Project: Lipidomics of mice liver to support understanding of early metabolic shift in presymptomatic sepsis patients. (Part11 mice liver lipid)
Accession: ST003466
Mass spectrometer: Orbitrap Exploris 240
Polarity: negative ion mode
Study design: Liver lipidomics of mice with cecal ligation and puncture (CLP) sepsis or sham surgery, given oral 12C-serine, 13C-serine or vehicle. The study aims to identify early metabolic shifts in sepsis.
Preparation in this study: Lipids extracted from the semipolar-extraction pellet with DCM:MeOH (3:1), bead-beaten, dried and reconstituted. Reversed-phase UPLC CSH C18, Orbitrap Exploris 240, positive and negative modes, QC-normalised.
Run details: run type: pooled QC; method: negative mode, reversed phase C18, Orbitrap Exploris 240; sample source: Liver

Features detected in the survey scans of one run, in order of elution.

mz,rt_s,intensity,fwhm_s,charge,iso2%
673.026,118,1.0e6,9,-,-
720.092,118,3.8e5,10,-,-
570.847,118,3.0e5,23,-,-
1160.164,119,1.0e6,7,1,-
507.121,119,7.5e5,3,-,-
300.026,119,6.1e5,5,-,-
373.062,119,4.0e5,3,-,-
301.023,119,2.9e5,6,-,-
203.087,119,1.7e6,5,-,-
625.104,119,9.5e5,7,1,34
623.109,119,8.9e5,7,-,-
203.074,119,8.2e5,4,-,-
722.008,119,6.2e5,8,-,-
681.023,119,6.1e5,5,-,-
606.141,119,6.0e5,5,-,-
201.071,119,5.8e5,4,-,-
615.119,119,4.7e5,5,1,82
431.033,119,4.6e5,4,-,-
372.901,119,4.2e5,77,-,-
1129.184,119,4.2e5,6,-,-
753.066,119,4.0e5,4,-,-
502.859,119,3.8e5,23,-,-
434.872,119,3.7e5,100,-,-
509.119,119,3.4e5,2,-,-
315.058,119,3.3e5,4,-,-
665.155,119,2.9e5,6,-,-
227.492,119,2.7e5,3,-,-
709.020,119,2.2e5,5,-,-
671.029,120,1.7e6,10,-,-
607.137,120,1.5e6,5,1,40
1162.163,120,1.5e6,6,1,47
661.000,120,1.2e6,10,-,-
695.109,120,1.2e6,6,1,34
299.043,120,1.2e6,5,1,-
664.060,120,1.0e6,6,-,-
285.065,120,1.0e6,4,-,-
548.297,120,9.9e5,3,-,-
359.083,120,9.6e5,4,1,-
719.091,120,8.0e5,9,-,-
610.267,120,7.8e5,5,1,-
666.061,120,6.5e5,5,-,-
635.059,120,5.7e5,5,1,-
618.057,120,5.7e5,5,1,-
667.116,120,5.5e5,9,1,50
521.083,120,5.2e5,4,-,-
447.063,120,4.8e5,4,-,-
317.072,120,4.7e5,3,-,-
679.024,120,4.3e5,5,-,-
243.053,120,4.2e5,5,-,-
675.025,120,4.0e5,5,-,-
325.184,120,3.8e5,7,-,-
1125.263,120,3.4e5,3,-,-
721.090,120,3.2e5,8,-,-
227.497,120,3.1e5,5,-,-
694.112,120,2.8e5,7,-,-
677.025,120,2.6e5,5,-,-
625.030,120,2.5e5,5,-,-
1113.245,120,2.3e5,5,-,-
378.857,120,2.0e5,6,-,-
649.089,121,6.3e5,5,1,-
678.254,121,5.2e5,4,-,-
674.024,121,5.2e5,10,-,-
680.024,121,4.6e5,4,-,-
678.025,121,4.4e5,4,-,-
560.135,121,4.1e5,5,-,-
695.021,121,3.2e5,6,1,99
227.022,121,2.3e5,4,-,-
322.887,121,1.9e5,6,-,-
575.107,121,8.8e5,6,1,-
730.040,121,3.6e5,7,-,-
935.337,121,3.6e5,3,-,-
693.134,121,2.9e5,6,-,-
1128.185,122,9.3e5,6,-,-
665.062,122,6.9e5,6,-,-
934.338,122,3.7e5,3,-,-
624.109,122,3.7e5,8,-,-
723.009,122,2.0e5,5,-,-
523.062,123,1.0e6,4,1,29
720.011,123,6.0e5,8,1,-
889.370,123,4.5e5,3,1,-
664.994,123,4.2e5,10,-,-
683.077,124,4.8e5,4,1,53
697.974,124,3.8e5,5,1,47
683.004,124,3.5e5,4,1,66
695.976,124,2.8e5,5,1,-
658.004,124,1.7e5,4,-,-
637.052,125,7.8e5,5,1,30
664.082,125,2.8e5,5,1,44
506.325,125,1.9e5,3,-,-
711.070,126,3.4e5,5,1,39
577.085,127,1.6e6,4,1,27
341.049,127,2.4e5,5,-,-
596.009,127,2.3e5,4,1,64
299.002,127,2.4e5,5,-,-
497.092,128,3.9e5,3,-,-
499.090,128,2.6e5,3,1,-
889.369,128,2.5e5,2,-,-
523.061,128,3.8e5,4,1,-
671.099,128,3.6e5,3,1,-
517.240,128,1.7e5,6,-,-
299.026,129,1.8e6,8,-,-
464.163,129,1.2e6,3,1,31
490.111,129,9.4e5,3,1,102
474.192,129,7.7e5,3,1,-
447.064,129,7.6e5,4,1,26
373.045,129,4.9e5,6,1,18
429.195,129,4.6e5,3,1,-
300.026,129,3.7e5,4,-,-
458.128,129,3.1e5,3,1,-
249.978,129,3.0e5,3,-,-
357.013,129,3.0e5,5,1,18
494.105,129,2.8e5,3,-,-
301.023,129,2.6e5,4,-,-
505.051,129,2.6e5,4,1,30
604.150,129,2.2e5,3,-,-
477.141,129,2.1e5,5,1,39
606.037,129,2.0e5,7,-,-
235.926,129,1.9e5,3,-,-
452.139,129,1.8e5,4,-,-
429.266,129,1.7e5,5,1,-
542.179,129,1.7e5,4,1,-
417.244,130,8.2e5,4,1,9
666.536,130,7.5e5,3,-,-
224.027,130,7.5e5,5,-,-
311.169,130,4.4e5,5,1,-
325.184,130,4.1e5,6,1,-
421.226,130,3.8e5,4,1,-
513.226,130,2.8e5,5,1,-
683.504,130,2.0e5,3,-,-
339.199,130,1.9e5,8,-,-
297.153,130,1.9e5,5,-,-
731.508,130,1.8e5,5,1,-
277.184,130,1.7e5,4,-,-
225.025,130,6.2e5,5,-,-
495.221,130,5.6e5,5,1,-
431.033,130,3.7e5,5,1,25
803.397,130,2.4e5,3,1,81
248.900,130,2.2e5,16,-,-
801.401,130,2.0e5,3,1,-
493.242,131,5.0e5,12,-,-
440.889,131,4.2e5,18,1,-
489.246,131,1.7e5,6,-,-
221.025,132,3.7e5,14,-,-
346.018,132,1.8e5,14,-,-
303.233,132,7.8e5,3,1,-
1043.172,132,3.0e5,2,-,-
465.207,132,2.5e5,3,-,-
432.161,132,2.0e5,4,1,-
584.078,133,8.6e5,3,1,40
655.062,133,7.5e5,3,1,37
666.005,133,3.1e5,4,1,-
609.056,133,2.8e5,4,-,-
1045.171,133,2.6e5,3,-,-
515.190,133,2.2e5,4,-,-
310.931,133,2.2e5,16,-,-
655.976,134,7.1e5,4,1,62
611.053,134,1.7e5,3,-,-
591.118,134,1.1e6,4,1,24
623.090,134,1.0e6,4,1,23
670.029,134,4.9e5,6,1,65
711.072,134,4.6e5,5,1,37
645.947,134,4.4e5,4,1,106
649.942,134,1.7e5,4,1,-
785.092,135,1.0e6,5,1,-
660.000,135,3.7e5,6,1,81
717.105,135,1.9e5,5,1,60
707.076,136,9.0e5,4,1,70
210.950,136,8.5e5,8,-,-
805.993,136,6.9e5,4,1,71
734.095,136,6.1e5,4,1,52
797.961,136,5.1e5,3,1,37
795.964,136,4.3e5,3,1,-
341.049,136,2.9e5,6,-,-
759.074,136,2.6e5,4,1,68
816.021,136,2.1e5,5,1,50
755.114,136,1.9e5,4,1,49
683.058,136,1.5e6,3,1,36
256.955,136,7.7e5,8,-,-
681.096,136,4.0e5,3,1,35
299.002,136,2.5e5,7,-,-
219.845,136,2.0e5,6,-,-
693.950,136,1.8e5,3,-,-
691.952,136,1.7e5,3,-,-
673.007,136,1.7e5,3,-,-
663.973,137,3.0e5,3,1,-
674.004,137,2.8e5,3,1,-
593.044,137,2.0e5,3,-,-
627.118,137,1.8e5,3,-,-
573.090,138,2.8e5,3,1,51
447.063,138,1.5e6,5,1,24
627.067,139,1.1e6,7,-,-
589.976,140,1.5e6,5,-,-
947.196,140,1.3e6,5,-,-
371.066,140,1.7e6,4,1,-
544.039,140,1.4e6,4,1,-
591.137,140,1.2e6,5,-,-
227.493,140,9.7e5,3,-,-
445.084,141,1.8e6,4,-,-
418.071,141,1.4e6,3,-,-
645.072,141,1.2e6,3,-,-
